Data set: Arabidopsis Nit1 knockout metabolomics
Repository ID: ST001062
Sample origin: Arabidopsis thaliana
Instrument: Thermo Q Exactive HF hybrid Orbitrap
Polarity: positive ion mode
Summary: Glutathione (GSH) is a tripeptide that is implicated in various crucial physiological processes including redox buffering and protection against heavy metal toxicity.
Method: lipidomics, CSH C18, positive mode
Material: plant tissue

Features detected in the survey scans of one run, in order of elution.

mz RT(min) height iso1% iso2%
137.123 6.73 6.8e5 - -
570.439 6.73 5.6e5 - -
695.614 6.74 1.1e6 39 -
165.128 6.74 6.9e5 - -
279.153 6.74 5.9e5 - -
575.517 6.74 5.5e5 - -
214.102 6.75 1.3e6 - -
886.693 6.75 1.1e6 58 -
907.596 6.76 2.6e6 76 19
664.604 6.76 5.6e5 - -
586.542 6.78 2.5e6 32 8
551.504 6.78 1.5e6 39 -
891.540 6.78 6.8e5 65 -
591.497 6.79 2.4e6 51 7
751.640 6.82 1.9e6 44 7
786.676 6.82 1.7e6 56 17
791.632 6.82 1.2e6 64 14
456.421 6.82 8.5e5 - -
325.221 6.82 7.6e5 - -
983.260 6.82 7.6e5 - -
188.055 6.82 6.4e5 - -
829.656 6.82 6.4e5 78 -
412.288 6.82 5.9e5 - -
617.513 6.85 4.3e6 39 6
324.217 6.85 3.3e6 - -
894.621 6.85 3.1e6 56 16
693.566 6.85 2.9e6 39 14
748.662 6.85 2.6e6 62 16
784.661 6.85 2.2e6 51 -
236.168 6.85 1.8e6 - -
688.610 6.85 1.8e6 44 -
749.624 6.85 1.7e6 59 -
697.630 6.85 1.2e6 - -
156.113 6.85 1.0e6 - -
869.684 6.85 1.0e6 - -
753.617 6.85 9.8e5 - -
863.696 6.85 9.6e5 65 22
916.603 6.85 9.2e5 - -
552.434 6.85 9.1e5 - -
789.617 6.85 8.5e5 60 -
350.255 6.85 8.3e5 - -
577.520 6.85 8.0e5 31 -
209.081 6.85 7.1e5 - -
191.071 6.85 7.0e5 - -
767.634 6.85 6.3e5 60 -
800.656 6.85 6.2e5 - -
640.589 6.85 6.1e5 - -
982.260 6.85 6.1e5 - -
653.573 6.85 5.9e5 - -
842.665 6.86 4.1e6 - -
843.668 6.87 2.4e6 - -
191.107 6.87 2.0e6 15 -
1023.703 6.87 1.1e6 48 -
411.786 6.87 1.0e6 - -
436.343 6.87 1.0e6 - -
822.566 6.87 8.4e5 - -
695.614 6.87 7.9e5 - -
922.292 6.87 7.7e5 79 85
808.550 6.87 6.3e5 53 -
917.607 6.87 5.4e5 - -
976.739 6.87 5.4e5 57 -
732.667 6.88 3.5e6 56 17
664.625 6.88 3.0e6 44 10
686.608 6.88 1.1e6 45 -
200.074 6.88 7.5e5 - -
638.609 6.89 2.6e6 46 13
737.622 6.89 1.7e6 49 -
714.657 6.89 1.3e6 62 11
232.120 6.89 1.3e6 - -
849.586 6.89 9.9e5 - -
680.623 6.89 8.3e5 - -
760.699 6.89 6.0e5 77 15
214.074 6.90 6.9e5 - -
424.794 6.91 2.2e6 50 -
163.133 6.91 1.7e6 - -
617.603 6.91 1.1e6 49 -
660.592 6.91 1.1e6 47 -
848.582 6.92 1.7e6 - -
857.628 6.92 1.0e6 65 22
852.675 6.93 1.3e6 56 16
682.636 6.93 9.0e5 - -
704.618 6.93 6.2e5 38 -
812.618 6.94 6.9e5 57 -
901.549 6.95 2.2e6 63 29
850.676 6.95 2.0e6 51 -
887.570 6.95 1.6e6 66 25
828.694 6.95 1.5e6 54 15
668.620 6.95 9.0e5 46 19
656.620 6.95 8.6e5 48 -
805.612 6.95 5.3e5 66 -
214.102 6.97 1.4e6 - -
695.614 6.99 5.3e5 - -
413.267 7.01 1.6e6 - -
648.536 7.01 1.5e6 44 11
236.074 7.01 1.0e6 - -
664.587 7.01 6.9e5 29 -
666.606 7.01 6.9e5 - -
721.612 7.01 6.7e5 46 -
425.378 7.01 5.6e5 30 -
848.617 7.03 1.7e6 63 -
159.011 7.03 7.7e5 - -
884.720 7.03 5.9e5 53 -
1007.718 7.03 5.6e5 62 -
816.724 7.04 4.9e6 67 20
821.680 7.04 1.8e6 54 23
906.702 7.04 9.1e5 51 -
882.645 7.04 6.8e5 57 29
845.586 7.04 5.9e5 - -
494.531 7.04 5.6e5 36 -
822.600 7.06 4.0e6 52 14
880.686 7.06 2.3e6 - -
868.681 7.06 2.1e6 55 16
858.705 7.06 1.9e6 62 -
806.535 7.06 1.5e6 51 -
844.582 7.06 1.0e6 - -
888.573 7.06 7.2e5 - -
214.080 7.07 1.7e6 - -
881.690 7.08 1.2e6 36 -
1049.713 7.08 9.1e5 66 21
737.623 7.08 7.9e5 39 9
679.619 7.09 1.3e6 60 16
1056.278 7.09 7.0e5 103 95
789.616 7.11 2.1e6 55 19
279.153 7.11 6.8e5 - -
784.661 7.12 5.6e6 61 18
746.610 7.12 1.2e6 - -
750.627 7.12 9.2e5 29 -
803.597 7.13 2.9e6 62 20
798.641 7.13 5.0e6 56 15
366.265 7.14 1.7e6 - -
228.105 7.14 7.1e5 - -
434.826 7.14 6.5e5 58 -
800.729 7.15 4.4e6 61 17
206.090 7.15 1.0e6 - -
697.630 7.15 1.0e6 55 16
765.692 7.16 5.3e6 57 17
828.762 7.16 1.4e6 64 24
827.740 7.16 5.4e5 - -
845.628 7.18 1.7e6 59 20
819.227 7.19 1.2e6 78 47
818.227 7.19 1.5e6 - -
448.841 7.20 1.1e6 - -
840.673 7.21 3.5e6 55 17
810.678 7.21 1.7e6 54 -
1056.277 7.21 1.2e6 96 94
640.624 7.21 2.3e6 43 -
666.640 7.21 2.0e6 55 -
852.672 7.21 1.2e6 69 -
896.674 7.21 1.2e6 55 -
449.343 7.21 1.0e6 - -
704.617 7.21 8.6e5 56 -
764.637 7.21 8.4e5 - -
678.641 7.21 6.5e5 - -
529.405 7.21 6.0e5 - -
886.652 7.21 5.4e5 58 -
765.617 7.22 3.2e6 72 18
708.651 7.22 1.4e6 43 -
593.277 7.22 8.7e5 - -
652.625 7.22 7.9e5 56 -
903.895 7.22 6.5e5 - -
840.958 7.22 6.4e5 - -
690.508 7.22 5.8e5 - -
214.102 7.23 1.1e6 - -
872.656 7.25 4.9e6 31 -
841.921 7.25 9.1e5 - -
872.111 7.25 6.2e5 - -
856.550 7.25 1.5e6 68 -
903.876 7.25 1.5e6 - -
812.561 7.25 1.1e6 - -
872.056 7.25 9.2e5 - -
904.942 7.26 1.1e6 - -
218.147 7.27 5.1e6 - -
872.499 7.27 3.6e6 - -
870.566 7.27 1.7e6 - -
218.642 7.27 6.0e5 - -
878.695 7.27 1.5e6 76 -
784.549 7.27 1.1e6 - -
813.565 7.27 7.7e5 - -
828.692 7.28 1.8e6 56 -
850.598 7.28 1.7e6 47 -
978.754 7.28 1.0e6 33 -
876.589 7.29 1.2e6 - -
304.211 7.29 1.2e6 - -
909.528 7.30 7.6e5 44 -
882.644 7.31 2.1e6 74 -
868.646 7.31 1.1e6 78 -
593.277 7.31 7.4e5 - -
690.508 7.31 5.4e5 - -
131.163 7.32 1.9e6 - -
425.802 7.32 1.8e6 52 -
620.577 7.32 1.5e6 42 -
704.617 7.32 1.1e6 54 -
816.724 7.32 7.1e5 - -
747.681 7.33 2.9e6 51 -
898.735 7.33 1.7e6 - -
805.684 7.33 1.1e6 - -
840.647 7.33 9.9e5 51 -
798.641 7.33 8.5e5 - -
720.631 7.33 6.9e5 65 -
801.732 7.33 5.6e5 - -
144.175 7.33 5.4e5 - -
302.145 7.33 8.9e5 - -
920.718 7.35 7.7e5 58 -
214.080 7.35 1.3e6 - -
216.095 7.35 9.0e5 - -
899.739 7.35 7.8e5 36 -
214.074 7.35 5.6e5 - -
214.102 7.36 1.2e6 - -
608.541 7.36 7.5e5 48 -
229.123 7.36 7.0e5 - -
764.636 7.36 5.6e5 - -
901.549 7.38 1.2e6 58 21
721.597 7.38 8.7e5 52 -
787.601 7.38 4.5e6 60 -
814.633 7.38 3.0e6 49 15
810.679 7.38 1.1e6 57 22
859.644 7.40 3.0e6 59 18
710.667 7.40 4.7e6 47 13
765.618 7.40 1.9e6 64 -
840.235 7.40 8.5e5 - -
909.529 7.40 5.7e5 - -
397.383 7.41 3.5e6 36 -
208.057 7.41 3.2e6 - -
208.307 7.41 2.5e6 40 -
859.253 7.41 2.5e6 - -
860.251 7.41 2.3e6 87 31
208.556 7.41 2.2e6 21 -
883.252 7.41 2.2e6 84 64
208.063 7.41 2.1e6 - -
208.313 7.41 1.7e6 44 -
833.149 7.41 1.5e6 - -
208.563 7.41 1.5e6 - -
819.627 7.41 9.5e5 58 -
797.645 7.41 7.2e5 - -
285.010 7.41 7.2e5 - -
817.219 7.42 9.2e5 - -
902.320 7.42 9.0e5 89 -
593.277 7.42 7.0e5 - -
1072.769 7.42 6.6e5 48 -
835.147 7.42 5.8e5 - -
818.219 7.43 1.0e6 76 -
218.140 7.44 3.3e6 - -
341.306 7.44 1.7e6 - -
870.567 7.44 7.0e5 - -
903.875 7.44 6.8e5 - -
714.508 7.44 6.7e5 - -
630.598 7.44 5.6e6 46 -
217.890 7.44 5.3e6 18 -
808.550 7.44 5.0e6 55 16
217.896 7.44 3.4e6 19 -
218.147 7.44 2.1e6 - -
313.274 7.44 1.6e6 - -
409.383 7.44 1.3e6 - -
162.149 7.44 1.2e6 - -
304.211 7.44 9.8e5 - -
674.610 7.44 8.1e5 - -
162.153 7.44 7.5e5 - -
642.604 7.44 6.9e5 - -
653.564 7.44 6.8e5 - -
856.551 7.44 6.4e5 - -
259.242 7.44 5.9e5 - -
597.546 7.45 1.7e6 35 -
395.368 7.45 6.1e5 - -
463.430 7.45 6.1e5 - -
871.109 7.45 6.0e5 - -
203.180 7.45 5.4e5 - -
217.195 7.46 7.1e5 - -
404.779 7.46 9.0e5 - -
657.582 7.46 6.9e5 - -
632.605 7.46 6.8e5 - -
690.509 7.46 5.8e5 - -
716.641 7.47 2.8e6 45 -
681.604 7.47 8.9e5 - -
341.321 7.47 8.8e5 - -
1000.759 7.47 8.2e5 59 -
816.724 7.47 7.3e5 61 -
573.488 7.47 5.5e5 - -
721.597 7.48 2.9e6 48 -
747.681 7.48 2.2e6 51 -
1027.778 7.48 8.2e5 - -
575.504 7.48 7.9e5 - -
900.670 7.48 5.3e5 - -
1026.775 7.48 7.7e5 - -
870.696 7.51 2.0e6 - -
763.676 7.51 7.2e5 67 -
810.678 7.51 6.3e5 58 -
1051.729 7.51 6.1e5 70 14
798.714 7.51 5.4e5 - -
789.615 7.52 7.6e5 - -
647.460 7.53 5.1e6 39 9
620.577 7.53 4.7e6 51 12
692.657 7.53 1.8e6 56 14
714.639 7.53 9.7e5 45 -
646.593 7.54 1.3e6 49 -
688.623 7.56 5.0e6 46 11
680.599 7.56 2.7e6 54 -
739.639 7.56 7.4e5 43 -
744.594 7.58 1.1e6 54 13
1130.297 7.58 5.5e5 - -
413.267 7.59 1.5e6 - -
747.682 7.59 1.5e6 70 22
878.707 7.59 1.3e6 64 16
706.634 7.59 1.2e6 39 -
856.727 7.59 9.1e5 58 17
1131.297 7.59 6.5e5 102 70
780.631 7.59 1.8e6 55 -
805.684 7.59 1.0e6 70 20
436.343 7.59 6.4e5 36 -
765.692 7.59 5.8e5 64 21
684.652 7.60 1.4e6 55 18
785.586 7.60 6.4e5 60 -
325.221 7.62 5.4e5 - -
847.644 7.64 2.9e6 62 18
844.606 7.64 5.6e5 73 25
214.080 7.64 1.3e6 - -
682.614 7.64 6.4e5 - -
854.662 7.65 1.3e6 48 -
842.688 7.66 5.7e6 57 19
822.623 7.66 5.3e6 58 22
413.802 7.66 1.4e6 59 -
826.598 7.66 1.3e6 54 -
407.368 7.66 1.0e6 32 -
383.368 7.66 9.6e5 27 -
670.615 7.66 9.2e5 49 10
653.588 7.66 8.6e5 39 -
1030.643 7.66 8.5e5 78 29
899.606 7.66 8.3e5 61 26
209.081 7.66 8.2e5 - -
635.577 7.66 7.1e5 54 -
666.605 7.66 6.4e5 39 -
191.071 7.66 6.2e5 - -
1046.787 7.66 5.3e5 96 22
425.378 7.67 1.2e6 32 -
716.641 7.67 1.1e6 39 -
1000.759 7.67 8.8e5 84 -
740.693 7.67 5.7e5 55 -
732.667 7.68 5.1e6 55 15
854.691 7.68 2.6e6 63 17
236.168 7.68 2.2e6 13 -
772.275 7.68 1.7e6 72 57
859.644 7.68 1.3e6 55 21
151.076 7.69 3.6e6 10 -
192.163 7.69 1.9e6 17 -
192.169 7.69 1.3e6 17 -
192.414 7.69 1.2e6 - -
192.420 7.69 7.4e5 - -
191.107 7.69 5.7e5 - -
766.652 7.69 1.8e6 53 -
1130.297 7.69 1.1e6 111 -
772.615 7.69 6.4e5 - -
207.158 7.69 6.3e5 - -
177.164 7.69 5.7e5 - -
795.677 7.69 5.5e5 61 -
550.418 7.69 5.3e5 - -
908.718 7.70 3.2e6 61 20
789.595 7.70 1.6e6 65 24
350.255 7.70 8.0e5 - -
750.631 7.70 7.3e5 - -
769.488 7.70 5.8e5 73 -
886.736 7.71 3.4e6 57 22
816.723 7.71 1.1e6 65 -
522.562 7.71 8.3e5 41 -
892.245 7.72 3.0e6 82 74
882.530 7.72 1.0e6 56 -
425.802 7.72 6.9e5 - -
872.617 7.72 6.8e5 - -
630.598 7.73 4.1e6 44 10
448.841 7.73 1.3e6 65 -
162.149 7.73 8.9e5 - -
162.153 7.73 6.2e5 - -
896.673 7.73 5.8e5 71 -
653.564 7.74 2.4e6 50 -
214.102 7.75 1.3e6 - -
216.095 7.75 9.1e5 - -
214.074 7.76 6.4e5 - -
800.729 7.78 1.8e6 58 21
646.593 7.78 1.7e6 42 -
633.544 7.78 1.6e6 45 -
805.684 7.78 1.3e6 55 18
628.589 7.78 9.3e5 38 -
593.551 7.78 7.4e5 - -
747.682 7.78 6.7e5 55 -
700.604 7.78 6.6e5 37 -
784.550 7.79 4.9e6 53 -
821.628 7.79 9.3e5 - -
722.646 7.79 8.5e5 54 23
816.673 7.79 7.2e5 62 -
392.779 7.80 1.3e6 47 -
830.689 7.82 3.1e6 57 16
835.644 7.82 3.1e6 58 20
789.617 7.82 9.1e5 64 -
785.665 7.82 7.0e5 - -
1164.840 7.82 5.7e5 - -
775.680 7.82 2.4e6 52 16
413.267 7.82 1.8e6 - -
770.725 7.82 1.6e6 56 13
395.368 7.82 1.2e6 39 23
436.343 7.82 8.4e5 27 -
786.556 7.82 7.9e5 - -
694.672 7.82 6.9e5 54 -
